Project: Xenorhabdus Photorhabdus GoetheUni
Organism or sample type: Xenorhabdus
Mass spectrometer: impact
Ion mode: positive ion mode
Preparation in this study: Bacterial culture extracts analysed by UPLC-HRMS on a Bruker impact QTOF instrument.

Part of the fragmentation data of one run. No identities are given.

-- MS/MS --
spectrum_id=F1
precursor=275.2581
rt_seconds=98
n	mz	INTENSITY [%]
1	120.080	100
2	149.023	45
3	144.080	29
4	121.082	19
5	201.046	17
6	231.111	16
7	186.088	15
8	198.150	15
9	271.197	15
10	98.953	11
11	114.980	11
12	130.065	11
13	201.022	11
14	128.067	10
15	100.071	9
16	133.074	9
17	190.114	9
18	160.991	9
19	213.152	8
20	120.042	8
21	202.053	8
22	121.024	8
23	156.089	8
24	220.078	8
25	251.102	8
26	95.087	7
27	112.987	7
28	259.107	7

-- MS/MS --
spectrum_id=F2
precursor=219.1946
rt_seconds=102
n	mz	INTENSITY [%]
1	178.132	100
2	103.054	61
3	114.947	41
4	95.082	39
5	109.099	27
6	121.063	27
7	115.961	26
8	132.042	26
9	165.054	26
10	179.138	20
11	113.103	19
12	115.055	19
13	121.025	19
14	104.051	18
15	105.067	18
16	128.142	17
17	183.188	17
18	98.954	17
19	128.046	17
20	158.918	17
21	95.059	16
22	106.990	15
23	117.066	15
24	120.078	15
25	139.051	15
26	115.984	14
27	141.058	14
28	106.068	14

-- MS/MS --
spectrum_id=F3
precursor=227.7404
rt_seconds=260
n	mz	INTENSITY [%]
1	125.069	100
2	95.084	59
3	114.090	46
4	121.063	44
5	95.047	43
6	181.096	37
7	119.049	30
8	142.086	28
9	157.077	27
10	153.100	24
11	118.939	23
12	166.983	23
13	182.099	22
14	173.132	22
15	105.045	21
16	165.055	20
17	109.099	20
18	107.084	20
19	162.104	20
20	104.999	19
21	139.086	19
22	110.068	19
23	114.970	19
24	117.066	19
25	211.091	19
26	104.048	18
27	103.053	17
28	113.121	17

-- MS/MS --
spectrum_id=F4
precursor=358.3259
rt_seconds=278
n	mz	INTENSITY [%]
1	349.319	100
2	340.806	45
3	349.820	41
4	341.307	20
5	318.793	18
6	332.293	15
7	358.326	14
8	350.322	12
9	327.306	11
10	126.090	11
11	319.294	9
12	95.084	8
13	310.281	7
14	281.768	7
15	245.128	6
16	332.796	6
17	327.808	6
18	304.279	6
19	341.808	5
20	312.795	5

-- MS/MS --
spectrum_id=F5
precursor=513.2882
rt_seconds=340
n	mz	INTENSITY [%]
1	245.113	100
2	414.219	26
3	171.149	23
4	199.144	20
5	246.116	11
6	414.720	10
7	455.264	8
8	342.180	5
9	292.165	4

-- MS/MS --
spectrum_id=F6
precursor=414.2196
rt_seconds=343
n	mz	INTENSITY [%]
1	116.069	100
2	149.022	93
3	411.358	77
4	345.791	53
5	120.079	53
6	359.322	44
7	397.350	44
8	395.365	43
9	129.100	39
10	294.182	37
11	174.055	33
12	325.288	32
13	179.079	31
14	398.360	31
15	229.152	30
16	300.278	29
17	117.072	28
18	119.085	27
19	169.134	26
20	212.104	25
21	227.201	25
22	109.099	24
23	339.305	24
24	342.186	24
25	167.083	24
26	244.129	24
27	213.123	23
28	205.120	23

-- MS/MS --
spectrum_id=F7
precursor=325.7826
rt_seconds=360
n	mz	INTENSITY [%]
1	151.085	100
2	316.261	40
3	317.269	27
4	95.084	26
5	179.082	25
6	316.763	21
7	196.108	18
8	325.780	13
9	109.100	13
10	308.260	11
11	208.108	10
12	315.769	10
13	97.099	10
14	152.089	9
15	317.769	7
16	307.256	7
17	197.091	7
18	123.116	7
19	307.759	6
20	120.079	6
21	121.099	5
22	190.139	5
23	149.132	5
24	285.279	5
25	308.764	4
26	135.115	4
27	299.244	4

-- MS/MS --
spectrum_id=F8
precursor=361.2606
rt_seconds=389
n	mz	INTENSITY [%]
1	186.124	100
2	159.116	39
3	143.117	18
4	126.090	16
5	187.127	12
6	203.150	10
7	131.084	8
8	117.069	5
9	116.069	5

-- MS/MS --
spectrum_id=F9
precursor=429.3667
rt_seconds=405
n	mz	INTENSITY [%]
1	307.800	100
2	308.302	38
3	299.287	29
4	200.110	15
5	244.136	14
6	299.789	11
7	290.774	10
8	411.354	9
9	429.366	9
10	236.252	8
11	227.740	7
12	308.804	7
13	291.275	5

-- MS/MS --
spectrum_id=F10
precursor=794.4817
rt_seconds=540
n	mz	INTENSITY [%]
1	244.129	100
2	553.334	41
3	211.144	16
4	310.212	14
5	245.132	12
6	554.337	11
7	440.250	9
8	147.075	9
9	242.157	4

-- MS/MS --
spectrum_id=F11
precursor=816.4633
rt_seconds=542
n	mz	INTENSITY [%]
1	816.465	100
2	244.129	19
3	133.084	12
4	688.409	7
5	516.241	5
6	129.089	5
7	153.100	5
8	586.302	5
9	103.074	5
10	585.301	4
11	782.467	4
12	554.335	4
13	643.342	3
14	654.417	3
15	553.337	3
16	177.114	3
17	440.249	3
18	147.098	2
19	171.100	2
20	229.154	2
21	239.136	2
22	575.318	2
23	783.476	2
24	311.216	2
25	101.057	2
26	183.149	2
27	245.133	2
28	138.095	2

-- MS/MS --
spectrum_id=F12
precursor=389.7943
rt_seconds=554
n	mz	INTENSITY [%]
1	151.085	100
2	144.136	64
3	370.811	35
4	370.308	25
5	378.822	19
6	379.317	18
7	149.022	18
8	109.099	16
9	179.081	14
10	307.256	14
11	142.086	14
12	276.710	13
13	196.133	11
14	220.168	10
15	387.825	9
16	326.246	9
17	145.139	8
18	379.811	7
19	120.079	7
20	95.083	6
21	123.091	6
22	178.098	6
23	141.113	6
24	244.184	6
25	307.756	6
26	208.104	5
27	133.086	5
28	200.110	5

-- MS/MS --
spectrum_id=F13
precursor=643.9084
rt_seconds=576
n	mz	INTENSITY [%]
1	239.139	100
2	338.206	94
3	168.102	50
4	643.907	44
5	310.212	37
6	451.291	30
7	140.105	26
8	133.084	21
9	339.212	21
10	240.141	19
11	452.293	13
12	177.111	12
13	211.142	12
14	324.191	11
15	103.073	9
16	311.214	9
17	215.137	8
18	101.057	8
19	343.198	8
20	146.091	8
21	191.125	8
22	344.182	7
23	225.123	6
24	169.108	6
25	124.080	6
26	524.838	6
27	296.195	5
28	312.215	5

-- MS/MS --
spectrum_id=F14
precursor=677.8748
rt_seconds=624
n	mz	INTENSITY [%]
1	677.876	100
2	673.401	95
3	673.902	67
4	674.400	25
5	239.139	20
6	168.102	12
7	140.106	11
8	672.897	10
9	674.902	7
10	215.138	6
11	310.213	5
12	386.706	4
13	485.773	4
14	338.207	4

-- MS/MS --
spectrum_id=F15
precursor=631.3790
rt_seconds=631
n	mz	INTENSITY [%]
1	628.371	100
2	631.381	92
3	628.870	65
4	629.372	30
5	255.170	23
6	579.339	19
7	578.839	16
8	349.919	14
9	471.790	9
10	227.174	8
11	368.252	8
12	185.078	8
13	571.835	8
14	133.086	8
15	241.154	7
16	628.554	7
17	114.090	7
18	550.353	7
19	558.524	6
20	582.346	6
21	627.543	6
22	613.855	6
23	337.202	5
24	620.376	5
25	583.336	5
26	593.564	5
27	494.307	4
28	536.774	4

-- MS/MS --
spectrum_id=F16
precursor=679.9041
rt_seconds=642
n	mz	INTENSITY [%]
1	679.906	100
2	676.898	39
3	677.398	31
4	168.101	17
5	239.140	13
6	677.901	11
7	630.372	10
8	140.106	9
9	310.212	5
10	678.402	5
11	630.874	5
12	627.364	4
13	386.707	4
14	182.118	4
15	324.228	3
16	253.155	3
17	338.204	3
18	352.222	3
19	631.378	3
20	627.865	2
21	215.140	2
22	581.844	2
23	254.214	2
24	508.301	2
25	631.883	2
26	628.367	2
27	380.199	2
28	144.075	2

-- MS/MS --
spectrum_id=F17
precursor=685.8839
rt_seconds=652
n	mz	INTENSITY [%]
1	685.884	100
2	681.413	21
3	168.102	18
4	683.884	11
5	215.140	8
6	140.106	8
7	239.140	8
8	680.904	8
9	352.221	6
10	681.910	6
11	253.152	4
12	394.716	4
13	182.116	4
14	492.783	4
15	324.227	4
16	508.284	3
17	636.358	3
18	124.076	3
19	493.275	3
20	578.812	3
21	529.306	3
22	458.243	3
23	676.369	3
24	286.179	3
25	393.715	2
26	542.298	2
27	387.326	2
28	520.295	2

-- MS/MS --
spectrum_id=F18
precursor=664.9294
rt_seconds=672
n	mz	INTENSITY [%]
1	352.223	100
2	239.140	79
3	664.931	58
4	366.239	51
5	168.102	46
6	324.228	44
7	465.309	40
8	253.154	40
9	196.133	34
10	182.117	27
11	267.170	24
12	140.106	21
13	353.222	19
14	286.176	18
15	268.171	14
16	338.244	13
17	367.242	13
18	479.322	12
19	466.311	11
20	168.139	10
21	240.143	10
22	569.365	10
23	357.213	10
24	578.391	9
25	197.136	8
26	531.852	8
27	325.231	7
28	311.207	7

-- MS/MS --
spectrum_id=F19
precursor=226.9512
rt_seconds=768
n	mz	INTENSITY [%]
1	114.946	100
2	96.936	90
3	126.966	71
4	116.972	65
5	127.975	48
6	141.933	41
7	98.958	37
8	105.040	37
9	116.947	35
10	113.938	31
11	139.987	31
12	137.965	30
13	181.095	26
14	120.962	26
15	140.984	26
16	115.961	24
17	117.976	24
18	97.099	24
19	116.106	23
20	156.068	23
21	191.004	23
22	128.108	22
23	134.956	22
24	154.108	22
25	97.938	22
26	159.947	22
27	191.178	22
28	103.073	21

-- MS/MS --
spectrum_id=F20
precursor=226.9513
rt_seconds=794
n	mz	INTENSITY [%]
1	96.935	100
2	114.948	72
3	117.979	55
4	155.973	53
5	212.055	49
6	127.975	32
7	99.968	30
8	118.039	29
9	130.038	29
10	125.070	26
11	159.946	25
12	139.987	24
13	116.972	24
14	115.052	24
15	95.046	22
16	115.962	20
17	174.130	20
18	203.932	20
19	181.094	19
20	98.960	18
21	135.866	18
22	138.965	18
23	113.031	18
24	126.072	17
25	143.120	17
26	103.974	16
27	97.945	16
28	141.932	15

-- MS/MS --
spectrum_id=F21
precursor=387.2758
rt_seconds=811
n	mz	INTENSITY [%]
1	385.290	100
2	184.891	51
3	385.254	43
4	95.084	34
5	149.021	33
6	97.098	32
7	115.071	24
8	107.964	21
9	252.868	20
10	129.986	19
11	171.063	18
12	383.234	18
13	315.169	17
14	150.988	17
15	111.043	16
16	129.087	16
17	132.957	16
18	272.996	15
19	171.186	15
20	209.112	15
21	384.324	14
22	176.992	14
23	185.079	14
24	185.884	14
25	186.887	14
26	260.059	14
27	110.101	13
28	112.087	13

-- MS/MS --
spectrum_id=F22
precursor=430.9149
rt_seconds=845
n	mz	INTENSITY [%]
1	158.964	100
2	226.951	67
3	429.317	48
4	184.888	26
5	339.325	20
6	252.877	16
7	325.307	15
8	311.297	12
9	210.186	12
10	429.371	11
11	129.986	10
12	340.327	10
13	202.900	8
14	182.896	8
15	428.400	8
16	119.085	7
17	109.098	7
18	312.297	7
19	291.290	7
20	213.011	6
21	393.299	6
22	395.366	6
23	120.963	6
24	160.122	6
25	101.056	5
26	428.224	5
27	149.021	5
28	255.176	5

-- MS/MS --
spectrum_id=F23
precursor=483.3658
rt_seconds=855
n	mz	INTENSITY [%]
1	483.364	100
2	133.085	46
3	283.174	42
4	226.951	28
5	184.887	18
6	481.261	16
7	236.926	16
8	129.988	14
9	395.258	13
10	104.970	12
11	285.244	12
12	142.124	12
13	224.883	12
14	95.047	12
15	106.949	12
16	441.322	12
17	172.026	11
18	98.100	10
19	100.117	10
20	107.085	10
21	140.063	10
22	480.555	10
23	121.102	10
24	480.655	10
25	153.090	10
26	177.108	9
27	317.001	9
28	380.291	9

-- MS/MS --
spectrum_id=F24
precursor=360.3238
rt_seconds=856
n	mz	INTENSITY [%]
1	158.964	100
2	360.325	50
3	357.264	33
4	226.950	19
5	356.288	18
6	184.890	7
7	217.088	6
8	339.347	6
9	292.222	6
10	297.295	6
11	130.065	5
12	282.273	5
13	160.965	5
14	136.076	5
15	241.123	5
16	357.181	5
17	252.127	5
18	121.105	5
19	259.228	5
20	95.083	5
21	185.078	4
22	157.026	4
23	159.962	4
24	251.126	4
25	358.267	4

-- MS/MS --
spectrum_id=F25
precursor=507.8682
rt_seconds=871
n	mz	INTENSITY [%]
1	469.377	100
2	470.380	24
3	287.174	11

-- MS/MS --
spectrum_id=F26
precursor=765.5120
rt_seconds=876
n	mz	INTENSITY [%]
1	141.112	100
2	119.084	43
3	112.085	30
4	666.435	21
5	625.406	12
6	667.440	8
7	142.114	8
8	101.069	8
9	226.951	6
10	626.406	5
11	623.391	4

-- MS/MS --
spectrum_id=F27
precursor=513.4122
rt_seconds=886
n	mz	INTENSITY [%]
1	513.412	100
2	469.378	91
3	470.381	32
4	287.173	21
5	226.952	7
6	133.084	6
7	158.963	4
8	104.970	4
